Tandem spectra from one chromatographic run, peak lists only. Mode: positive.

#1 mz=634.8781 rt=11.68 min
158.964	51
165.088	25
226.949	100
227.022	24
235.160	30
249.062	26
250.248	37
252.272	26
264.269	82
265.270	31
266.296	35
277.853	25
297.170	28
362.928	96
363.932	28
364.924	26
417.238	24
430.911	82
433.917	26
478.318	26
569.315	85
570.328	26
600.604	31
613.385	25
617.255	28
618.619	70
618.689	28
631.387	24

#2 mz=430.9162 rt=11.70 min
105.078	9
116.074	10
120.084	7
147.114	7
149.021	9
158.965	18
159.105	10
165.089	14
175.113	9
177.090	8
177.170	8
205.128	8
219.126	9
226.951	100
228.955	7
284.186	8
362.919	8
388.279	10
388.318	9
397.237	9
415.285	9
426.205	8
428.311	11
429.174	13
429.209	8
429.270	16
429.317	38
429.367	19

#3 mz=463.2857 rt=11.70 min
107.969	72
149.028	67
158.969	67
206.095	67
213.067	72
226.947	64
257.075	84
265.270	58
276.180	64
277.017	81
283.077	64
294.169	61
295.307	57
324.953	63
340.032	78
356.937	64
393.210	45
415.253	91
419.309	87
421.279	58
426.115	52
431.346	61
454.554	69
460.801	100
461.200	64
461.311	73
461.383	72
461.425	70

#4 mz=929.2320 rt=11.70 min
146.913	10
147.065	10
223.053	10
226.952	32
265.962	33
266.998	13
279.759	9
289.002	9
333.953	28
337.864	11
342.020	10
355.074	14
360.047	10
362.927	12
371.101	23
373.096	13
391.107	11
394.897	11
430.915	10
472.903	10
670.879	9
859.522	17
925.605	10
926.269	16
926.570	11
927.595	10
927.654	13
929.228	100

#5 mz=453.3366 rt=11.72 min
140.140	6
150.085	6
173.086	6
187.036	59
188.041	14
222.269	10
246.847	6
253.062	9
258.091	6
283.218	8
290.184	6
320.949	6
323.864	7
330.135	9
349.683	10
382.324	8
383.165	7
386.232	7
413.264	6
417.421	7
419.749	8
420.251	7
437.239	8
449.277	7
451.256	6
451.362	7
451.422	8
453.334	100

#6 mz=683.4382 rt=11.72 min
107.973	5
121.066	5
129.985	5
230.876	4
255.035	5
264.278	5
269.310	6
271.774	5
302.132	8
313.268	5
344.228	5
411.976	4
424.261	6
431.930	6
532.329	6
549.952	5
613.340	6
615.354	5
617.511	57
618.515	26
619.402	5
619.513	5
619.565	6
647.415	7
664.449	5
680.717	5
681.378	6
683.433	100

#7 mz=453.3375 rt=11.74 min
129.989	4
141.124	4
167.106	4
171.002	3
178.994	4
187.036	52
188.038	3
204.983	4
227.202	4
239.150	3
248.181	4
248.867	4
287.095	3
313.142	3
315.162	3
347.143	3
369.404	3
386.256	3
406.166	3
411.334	3
425.779	3
448.434	3
451.221	11
451.299	3
451.375	3
453.334	100

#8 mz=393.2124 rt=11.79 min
105.068	4
120.961	4
134.139	3
141.055	4
158.972	3
171.137	4
172.114	3
189.087	3
191.098	3
192.997	3
197.977	3
202.943	3
213.146	3
227.226	3
227.953	3
241.862	3
255.766	4
256.973	4
265.963	5
310.878	3
327.191	3
328.773	4
328.914	4
382.939	4
387.441	4
391.193	6
391.258	3
393.209	100

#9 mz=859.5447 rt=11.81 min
123.116	7
129.993	9
131.865	7
158.965	7
213.073	8
216.980	9
226.952	14
253.071	8
270.975	8
294.333	7
294.938	28
331.259	8
341.119	8
391.894	7
423.896	8
428.167	9
439.204	8
443.333	8
464.333	8
499.885	8
574.900	8
585.910	8
679.435	7
736.515	9
793.494	7
824.523	7
855.580	8
859.533	100

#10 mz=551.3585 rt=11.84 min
161.084	6
187.087	6
187.942	5
199.091	8
200.952	7
239.088	6
240.863	6
265.968	5
268.304	6
282.933	5
328.149	7
365.274	5
425.172	6
442.296	6
465.259	7
469.126	5
481.208	6
481.256	23
482.275	12
504.304	5
518.299	6
519.300	7
534.572	5
548.344	7
548.419	7
549.358	6
549.621	6
551.354	100

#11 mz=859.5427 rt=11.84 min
201.082	10
226.950	40
227.962	10
243.945	10
256.964	12
265.968	10
284.193	10
289.175	11
294.941	20
313.149	11
352.897	18
362.933	10
369.056	10
455.310	13
490.271	10
579.921	11
590.374	11
651.086	10
651.865	11
728.676	11
742.890	14
788.602	10
789.133	12
793.543	11
841.711	11
856.582	10
857.725	12
859.537	100

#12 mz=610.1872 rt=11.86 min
147.065	18
149.047	15
207.031	13
221.086	31
239.095	24
265.019	11
267.000	29
268.003	14
281.048	16
285.009	18
286.015	25
299.060	17
300.056	11
326.964	14
344.974	12
355.070	85
356.072	35
357.071	11
358.089	11
372.101	11
400.986	26
401.987	10
419.000	21
419.996	11
420.994	13
430.378	19
578.124	19
610.184	100

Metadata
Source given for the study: Homo sapiens
Instrument: maXis
Preparation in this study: Samples extracted with ethyl acetate or methanol; analysed by LC-MS/MS on a maXis qTOF instrument.
Clinical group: cystic fibrosis
Extract: ethyl acetate
Project: Lung cysticFibrosis tandemMS
Repository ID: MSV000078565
